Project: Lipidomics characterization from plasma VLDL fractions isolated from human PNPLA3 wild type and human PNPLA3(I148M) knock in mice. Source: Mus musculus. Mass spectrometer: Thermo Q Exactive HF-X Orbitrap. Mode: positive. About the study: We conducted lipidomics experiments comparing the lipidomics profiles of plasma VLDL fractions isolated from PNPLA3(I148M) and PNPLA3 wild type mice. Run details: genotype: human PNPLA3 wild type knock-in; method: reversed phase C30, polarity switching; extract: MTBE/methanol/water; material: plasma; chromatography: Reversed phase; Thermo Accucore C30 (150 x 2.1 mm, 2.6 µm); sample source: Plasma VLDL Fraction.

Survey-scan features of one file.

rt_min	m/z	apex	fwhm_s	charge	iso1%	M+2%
0.05	306.8947	1.8e5	6	-	-	-
0.05	368.3159	1.8e5	4	-	-	-
0.05	496.3854	1.7e5	4	-	-	-
0.05	228.1456	1.6e5	4	-	-	-
0.05	260.1353	1.6e5	5	-	-	-
0.05	370.3318	1.6e5	4	-	-	-
0.05	289.1618	1.6e5	4	-	-	-
0.05	265.1659	1.6e5	6	-	-	-
0.05	248.1353	1.6e5	4	-	-	-
0.05	421.3520	1.5e5	6	-	-	-
0.05	240.1527	1.5e5	4	-	-	-
0.05	211.0924	1.5e5	4	-	-	-
0.05	267.1711	1.5e5	4	-	-	-
0.05	327.1779	1.5e5	4	-	-	-
0.05	313.1619	1.4e5	4	-	-	-
0.05	286.0245	1.3e5	6	-	-	-
0.05	309.1303	1.2e5	4	-	-	-
0.05	440.3852	1.1e5	5	-	-	-
0.87	355.9342	3.8e5	39	-	-	-
0.99	313.9961	3.8e5	6	-	-	-
0.99	241.2034	2.7e5	7	-	-	-
0.99	272.9696	2.4e5	6	-	-	-
0.99	316.7763	1.3e5	4	-	-	-
0.99	254.8236	1.2e5	4	-	-	-
0.99	782.4433	1.2e5	4	-	-	-
0.99	488.6555	1.1e5	4	-	-	-
1.01	207.0451	4.4e5	5	-	-	-
1.01	443.3343	4.3e5	6	1	27	-
1.01	300.2017	4.2e5	18	-	-	-
1.01	208.1544	3.9e5	6	-	-	-
1.01	399.3082	3.8e5	7	1	18	-
1.01	344.2279	3.6e5	14	-	-	-
1.01	388.2541	3.4e5	13	-	-	-
1.01	432.2805	3.1e5	10	1	16	-
1.01	218.9197	2.7e5	5	-	-	-
1.01	209.0422	2.6e5	6	-	-	-
1.01	349.1834	2.6e5	5	-	-	-
1.01	206.8940	2.5e5	4	-	-	-
1.01	429.3188	2.4e5	7	1	22	-
1.01	516.3019	2.3e5	7	-	-	-
1.01	204.1595	2.3e5	7	-	-	-
1.01	415.3031	2.3e5	6	-	-	-
1.01	487.3606	2.2e5	8	-	-	-
1.01	244.1334	2.1e5	7	-	-	-
1.01	560.3282	2.0e5	7	-	-	-
1.01	476.3069	1.9e5	9	-	-	-
1.01	256.8206	1.9e5	5	-	-	-
1.01	314.7792	1.9e5	5	-	-	-
1.01	457.3501	1.8e5	8	-	-	-
1.01	430.6967	1.8e5	4	-	-	-
1.01	385.2925	1.8e5	11	-	-	-
1.01	208.8910	1.7e5	4	-	-	-
1.01	428.2493	1.7e5	8	-	-	-
1.01	433.2050	1.6e5	8	-	-	-
1.01	432.6938	1.6e5	4	-	-	-
1.01	473.3452	1.5e5	4	-	-	-
1.01	393.2098	1.5e5	5	-	-	-
1.01	372.7379	1.5e5	4	-	-	-
1.01	477.2308	1.4e5	4	-	-	-
1.01	520.3334	1.4e5	13	-	-	-
1.01	218.1751	1.4e5	9	-	-	-
1.01	575.4135	1.4e5	6	-	-	-
1.01	275.1100	1.4e5	16	-	-	-
1.01	531.3869	1.4e5	9	-	-	-
1.01	604.3544	1.4e5	7	-	-	-
1.01	294.9389	1.4e5	9	-	-	-
1.01	413.3236	1.3e5	6	-	-	-
1.01	389.1785	1.3e5	6	-	-	-
1.01	319.1362	1.3e5	5	-	-	-
1.01	232.1907	1.3e5	20	-	-	-
1.01	501.3764	1.2e5	5	-	-	-
1.01	374.7349	1.2e5	4	-	-	-
1.01	437.2361	1.2e5	4	-	-	-
1.01	312.7822	1.2e5	7	-	-	-
1.01	241.0835	1.2e5	5	-	-	-
1.01	284.9100	1.1e5	8	-	-	-
1.01	490.9803	1.1e5	7	-	-	-
1.01	732.4019	1.1e5	7	-	-	-
1.01	688.3760	1.1e5	8	-	-	-
1.02	355.2817	4.6e5	14	1	19	-
1.02	341.2662	2.5e5	14	-	-	-
1.02	490.6523	1.2e5	4	-	-	-
1.02	335.9781	1.0e5	8	-	-	-
1.04	231.0844	1.1e5	19	-	-	-
1.05	256.1755	4.5e5	18	-	-	-
1.05	201.0734	2.7e5	11	-	-	-
1.05	245.0996	2.1e5	8	-	-	-
1.05	215.0890	2.0e5	10	-	-	-
1.05	472.2754	2.0e5	7	-	-	-
1.05	259.1153	1.9e5	11	-	-	-
1.05	475.3256	1.8e5	10	-	-	-
1.05	457.2773	1.7e5	18	-	-	-
1.05	215.0792	1.6e5	16	-	-	-
1.05	369.2977	1.4e5	18	-	-	-
1.05	381.0113	1.3e5	9	-	-	-
1.05	303.1413	1.1e5	5	-	-	-
1.05	244.0346	1.0e5	7	-	-	-
1.07	249.1573	3.5e5	8	-	-	-
1.07	231.1199	3.4e5	12	-	-	-
1.07	257.0996	3.4e5	7	-	-	-
1.07	201.1098	3.2e5	9	-	-	-
1.07	453.3437	2.6e5	11	-	-	-
1.07	275.1463	2.5e5	9	-	-	-
1.07	245.1355	2.0e5	14	-	-	-
1.07	296.1705	1.9e5	10	-	-	-
1.07	473.1996	1.7e5	10	-	-	-
1.07	468.2442	1.6e5	12	-	-	-
1.07	240.1806	1.6e5	18	-	-	-
1.07	345.1520	1.5e5	12	-	-	-
1.07	379.0143	1.2e5	11	-	-	-
1.07	200.0894	1.1e5	9	-	-	-
1.07	210.1104	1.0e5	8	-	-	-
1.08	209.2013	2.9e5	11	-	-	-
1.08	229.1047	2.0e5	11	-	-	-
1.08	269.0997	1.1e5	5	-	-	-
1.08	325.2487	1.1e5	5	-	-	-
1.08	205.1103	1.1e5	6	-	-	-
1.10	284.1490	1.5e5	7	-	-	-
1.10	241.1046	1.5e5	10	-	-	-
1.11	255.1063	3.8e5	16	-	-	-
1.11	258.1699	1.5e5	12	-	-	-
1.11	216.1595	1.4e5	20	-	-	-
1.11	251.1116	1.3e5	16	-	-	-
1.13	285.1308	4.1e5	13	-	-	-
1.13	209.1007	2.7e5	11	-	-	-
1.13	265.1411	2.7e5	11	-	-	-
1.13	255.1201	2.5e5	6	-	-	-
1.13	251.1254	2.3e5	12	-	-	-
1.13	222.1467	1.8e5	11	-	-	-
1.13	250.1657	1.4e5	10	-	-	-
1.13	287.1465	1.4e5	14	-	-	-
1.14	331.2086	3.8e5	8	-	-	-
1.14	287.1827	2.2e5	10	-	-	-
1.14	271.1152	2.1e5	11	-	-	-
1.14	301.1621	2.0e5	11	-	-	-
1.14	260.2011	2.0e5	13	-	-	-
1.14	259.1515	1.8e5	11	-	-	-
1.14	280.1757	1.6e5	14	-	-	-
1.14	314.1810	1.4e5	8	-	-	-
1.14	272.1552	1.3e5	18	-	-	-
1.14	238.1651	1.3e5	14	-	-	-
1.14	239.0890	1.3e5	7	-	-	-
1.14	246.1700	1.2e5	18	-	-	-
1.14	267.1203	1.2e5	13	-	-	-
1.14	393.3206	1.2e5	23	-	-	-
1.14	277.1047	1.1e5	9	-	-	-
1.14	268.2271	1.0e5	8	-	-	-
1.14	253.1278	1.0e5	16	-	-	-
1.16	230.1752	2.7e5	11	-	-	-
1.16	259.0941	2.5e5	20	-	-	-
1.16	340.1365	2.3e5	9	-	-	-
1.16	307.1515	1.4e5	13	-	-	-
1.16	299.1467	1.4e5	13	-	-	-
1.16	228.1789	1.3e5	10	-	-	-
1.16	249.1467	1.1e5	13	-	-	-
1.16	284.1855	1.1e5	14	-	-	-
1.16	228.1595	1.0e5	20	-	-	-
1.16	293.1366	1.0e5	22	-	-	-
1.17	310.2224	3.5e5	11	-	-	-
1.17	225.1488	2.1e5	11	-	-	-
1.17	283.1519	2.1e5	12	-	-	-
1.17	290.2114	1.9e5	14	-	-	-
1.17	325.1620	1.8e5	14	-	-	-
1.17	329.1570	1.7e5	12	-	-	-
1.17	318.1910	1.6e5	13	-	-	-
1.17	235.1304	1.6e5	12	-	-	-
1.17	369.1885	1.4e5	14	-	-	-
1.17	212.1645	1.2e5	11	-	-	-
1.17	213.1483	1.1e5	12	-	-	-
1.17	346.2531	1.1e5	9	-	-	-
1.17	363.2854	1.1e5	9	-	-	-
1.17	415.1691	1.1e5	6	-	-	-
1.17	367.1725	1.0e5	10	-	-	-
1.19	254.1362	4.5e5	10	-	-	-
1.19	315.0838	3.8e5	10	-	-	-
1.19	309.1672	3.1e5	12	-	-	-
1.19	281.1736	2.3e5	12	-	-	-
1.19	313.1619	2.1e5	11	-	-	-
1.19	329.1934	1.8e5	14	-	-	-
1.19	210.1700	1.8e5	13	-	-	-
1.19	323.1463	1.5e5	12	-	-	-
1.19	206.1177	1.5e5	12	-	-	-
1.19	206.1540	1.5e5	18	-	-	-
1.19	268.2118	1.4e5	10	-	-	-
1.19	256.1542	1.4e5	13	-	-	-
1.19	308.2067	1.4e5	12	-	-	-
1.19	221.1751	1.4e5	12	-	-	-
1.19	292.1756	1.3e5	10	-	-	-
1.19	297.1309	1.3e5	11	-	-	-
1.19	327.1780	1.3e5	17	-	-	-
1.19	252.1887	1.3e5	10	-	-	-
1.19	288.2171	1.2e5	17	-	-	-
1.19	327.1415	1.1e5	9	-	-	-
1.19	241.1428	1.1e5	14	-	-	-
1.19	326.2535	1.1e5	12	-	-	-
1.19	227.1267	1.0e5	12	-	-	-
1.19	358.2071	1.0e5	19	-	-	-
1.19	248.1644	1.0e5	16	-	-	-
1.21	203.0915	4.3e5	10	-	-	-
1.21	252.2169	4.1e5	10	-	-	-
1.21	365.1922	3.8e5	9	-	-	-
1.21	216.1959	3.6e5	10	-	-	-
1.21	293.1958	3.6e5	9	-	-	-
1.21	243.1566	3.4e5	11	-	-	-
1.21	285.1671	2.9e5	14	-	-	-
1.21	280.2120	2.7e5	13	-	-	-
1.21	267.1570	2.6e5	13	-	-	-
1.21	232.1544	2.5e5	12	-	-	-
1.21	251.1641	2.4e5	12	-	-	-
1.21	266.1727	2.4e5	11	-	-	-
1.21	266.1964	2.1e5	11	-	-	-
1.21	234.1853	2.0e5	12	-	-	-
1.21	311.1463	1.8e5	13	-	-	-
1.21	236.1628	1.7e5	11	-	-	-
1.21	309.2271	1.6e5	11	-	-	-
1.21	304.1753	1.6e5	11	-	-	-
1.21	253.1411	1.6e5	15	-	-	-
1.21	336.2016	1.6e5	10	-	-	-
1.21	227.1646	1.6e5	13	-	-	-
1.21	296.2431	1.6e5	8	-	-	-
1.21	466.1759	1.4e5	8	-	-	-
1.21	271.2266	1.4e5	11	-	-	-
1.21	239.1640	1.4e5	14	-	-	-
1.21	300.2167	1.4e5	12	-	-	-
1.21	297.1674	1.4e5	14	-	-	-
1.21	238.2013	1.3e5	10	-	-	-
1.21	384.2957	1.3e5	11	-	-	-
1.21	353.1936	1.3e5	14	-	-	-
1.21	220.1698	1.2e5	14	-	-	-
1.21	291.1568	1.2e5	10	-	-	-
1.21	385.1832	1.2e5	10	-	-	-
1.21	228.2322	1.2e5	12	-	-	-
1.21	338.2173	1.1e5	14	-	-	-
1.21	575.2312	1.1e5	6	-	-	-
1.21	274.2164	1.0e5	7	-	-	-
1.21	362.2172	1.0e5	11	-	-	-
1.22	214.1802	3.4e5	12	-	-	-
1.22	257.1721	2.7e5	12	-	-	-
1.22	269.1726	1.9e5	20	-	-	-
1.22	265.2012	1.8e5	11	-	-	-
1.22	309.1308	1.8e5	10	-	-	-
1.22	321.1664	1.6e5	11	-	-	-
1.22	306.2903	1.6e5	12	-	-	-
1.22	204.1748	1.6e5	17	-	-	-
1.22	223.1694	1.5e5	14	-	-	-
1.22	279.1574	1.5e5	19	-	-	-
1.22	373.2197	1.5e5	9	-	-	-
1.22	292.2119	1.4e5	8	-	-	-
1.22	350.1810	1.4e5	8	-	-	-
1.22	311.1833	1.4e5	24	-	-	-
1.22	282.2275	1.3e5	8	-	-	-
1.22	263.1620	1.2e5	10	-	-	-
1.22	337.1982	1.2e5	16	-	-	-
1.22	265.1047	1.2e5	16	-	-	-
1.22	301.1984	1.2e5	5	-	-	-
1.22	272.1854	1.1e5	16	-	-	-
1.22	307.1885	1.1e5	23	-	-	-
1.22	293.1089	1.0e5	8	-	-	-
1.24	310.2354	1.6e5	11	-	-	-
1.24	293.1724	1.5e5	16	-	-	-
1.24	258.2064	1.5e5	11	-	-	-
1.24	237.1849	1.4e5	23	-	-	-
1.24	302.1959	1.4e5	18	-	-	-
1.24	368.2644	1.3e5	8	-	-	-
1.24	218.1904	1.2e5	15	-	-	-
1.24	290.1961	1.2e5	10	-	-	-
1.24	272.2220	1.2e5	17	-	-	-
1.24	249.1699	1.1e5	14	-	-	-
1.24	320.2068	1.0e5	17	-	-	-
1.25	279.0933	4.6e5	11	1	27	-
1.25	235.1905	1.8e5	10	-	-	-
1.25	288.1956	1.4e5	13	-	-	-
1.25	286.2376	1.3e5	15	-	-	-
1.25	324.2380	1.3e5	13	-	-	-
1.25	306.1911	1.2e5	11	-	-	-
1.25	260.1492	1.2e5	16	-	-	-
1.25	211.1691	1.1e5	18	-	-	-
1.26	312.1799	1.1e5	13	-	-	-
1.26	260.1856	1.0e5	19	-	-	-
1.28	229.1992	1.9e5	13	-	-	-
1.28	357.9561	1.8e5	8	-	-	-
1.28	241.1796	1.0e5	15	-	-	-
1.29	340.2114	1.1e5	12	-	-	-
1.29	253.1790	1.1e5	12	-	-	-
1.31	211.1097	1.1e5	9	-	-	-
1.32	295.1520	1.9e5	21	-	-	-
1.32	292.1903	1.4e5	13	-	-	-
1.32	257.1533	1.1e5	12	-	-	-
1.34	393.2860	3.4e5	10	1	21	-
1.34	376.2591	2.3e5	8	-	-	-
1.34	277.1425	2.2e5	13	-	-	-
1.34	343.2090	1.9e5	11	-	-	-
1.34	313.1984	1.5e5	22	-	-	-
1.34	436.3169	1.4e5	10	-	-	-
1.34	308.2430	1.2e5	13	-	-	-
1.34	321.2270	1.1e5	11	-	-	-
1.36	294.2275	3.6e5	12	-	-	-
1.36	338.2535	3.4e5	9	-	-	-
1.37	277.2010	1.5e5	10	-	-	-
1.37	264.2169	1.0e5	5	-	-	-
1.39	305.2104	1.0e5	30	-	-	-
1.40	266.2325	4.7e5	6	-	-	-
1.40	294.2637	1.2e5	6	-	-	-
1.43	244.2269	1.1e5	19	-	-	-
1.45	209.1536	2.0e5	10	-	-	-
1.45	353.0784	1.6e5	9	-	-	-
1.45	387.1927	1.3e5	8	-	-	-
1.45	285.1846	1.1e5	26	-	-	-
1.46	263.2005	1.9e5	10	-	-	-
1.46	343.2953	1.2e5	7	-	-	-
1.46	260.2010	1.1e5	7	-	-	-
1.49	298.2376	1.5e5	9	-	-	-
1.50	217.1622	1.8e5	7	-	-	-
1.50	243.0839	1.2e5	8	-	-	-
1.50	303.1938	1.0e5	17	-	-	-
1.52	242.2842	3.1e5	9	1	16	-
1.52	324.2744	1.5e5	6	-	-	-
1.52	307.2480	1.5e5	9	-	-	-
1.52	250.1589	1.1e5	4	-	-	-
1.56	209.1900	1.6e5	9	-	-	-
1.56	337.2347	1.5e5	12	-	-	-
1.56	250.2165	1.3e5	10	-	-	-
1.56	258.1855	1.1e5	8	-	-	-
1.61	271.1692	3.7e5	10	-	-	-
1.61	268.1906	1.3e5	9	-	-	-
1.61	298.2740	1.1e5	17	-	-	-
1.62	258.2216	3.1e5	7	1	22	-
1.65	289.2372	3.5e5	8	-	-	-
1.67	329.2084	1.5e5	10	-	-	-
1.67	324.2532	1.2e5	10	-	-	-
1.68	287.2004	1.6e5	13	-	-	-
1.68	264.1744	1.4e5	7	-	-	-
1.68	307.2265	1.4e5	12	-	-	-
1.68	289.2161	1.4e5	13	-	-	-
1.70	257.0994	1.1e5	10	-	-	-
1.77	387.1911	1.1e5	10	-	-	-
1.77	359.3630	1.1e5	15	-	-	-
1.79	431.2176	3.4e5	11	1	26	-
1.79	381.1097	2.5e5	11	1	32	-
1.83	417.4050	1.9e5	12	-	-	-
1.83	382.3164	1.2e5	11	-	-	-
1.85	326.2688	3.6e5	10	1	23	-
1.85	310.1795	1.6e5	9	-	-	-
1.85	470.3692	1.2e5	11	-	-	-
1.85	426.3427	1.2e5	10	-	-	-
1.86	312.2296	4.4e5	9	1	30	-
1.86	309.2422	4.2e5	11	1	20	-
1.86	354.3002	2.8e5	11	1	23	-
1.86	311.2092	2.4e5	8	-	-	-
1.86	273.2212	2.0e5	10	-	-	-
1.86	330.1800	1.6e5	8	-	-	-
1.86	313.1432	1.4e5	10	-	-	-
1.86	289.1537	1.4e5	8	-	-	-
1.88	355.2353	2.9e5	10	-	-	-
1.88	316.3210	1.5e5	23	-	-	-
1.88	385.3788	1.1e5	19	-	-	-
1.89	211.1097	2.4e5	9	-	-	-
1.89	331.2248	2.0e5	11	1	24	-
1.94	443.4209	1.4e5	15	-	-	-
1.95	378.3210	4.1e5	10	1	21	-
1.95	302.3052	2.3e5	144	1	21	-
1.97	383.2040	1.1e5	13	-	-	-
1.97	421.2325	1.1e5	9	-	-	-
1.98	208.0394	4.1e5	212	-	-	-
1.98	261.1307	3.7e5	4	-	-	-
1.98	256.0868	2.9e5	4	-	-	-
1.98	224.0117	2.8e5	10	-	-	-
1.98	201.0083	2.6e5	4	-	-	-
1.98	228.0075	2.2e5	16	-	-	-
1.98	223.9884	2.2e5	4	-	-	-
1.98	305.1569	2.2e5	4	-	-	-
1.98	205.1449	1.5e5	8	-	-	-
1.98	203.1391	1.5e5	6	-	-	-
1.98	243.0195	1.4e5	4	-	-	-
2.01	324.2168	4.4e5	10	1	18	-
2.01	265.1434	1.8e5	10	-	-	-
2.01	205.0861	1.8e5	9	-	-	-
2.01	209.0810	1.8e5	10	-	-	-
2.01	342.1675	1.6e5	9	-	-	-
2.04	620.4376	1.6e5	12	1	39	-
2.04	664.4638	1.1e5	12	-	-	-
2.06	475.4473	4.4e5	10	1	29	-
2.06	576.4112	1.9e5	12	1	38	-
2.06	228.2686	1.3e5	21	-	-	-
2.06	273.1849	1.1e5	11	-	-	-
2.09	532.3847	2.0e5	12	1	33	-
2.12	488.3585	1.8e5	11	1	30	-
2.12	328.3209	1.0e5	14	-	-	-
2.13	444.3318	1.3e5	12	-	-	-
2.13	242.2842	1.0e5	15	-	-	-
2.18	258.2792	2.2e5	14	-	-	-
2.18	400.3059	1.2e5	11	-	-	-
2.19	501.4628	3.8e5	12	-	-	-
2.19	290.0745	1.4e5	149	-	-	-
2.19	308.2793	1.4e5	27	-	-	-
2.22	302.2477	1.1e5	7	-	-	-
2.24	502.4663	1.3e5	13	-	-	-
2.27	343.3681	1.3e5	13	-	-	-
2.30	269.2088	1.9e5	14	-	-	-
2.30	247.2267	1.0e5	13	-	-	-
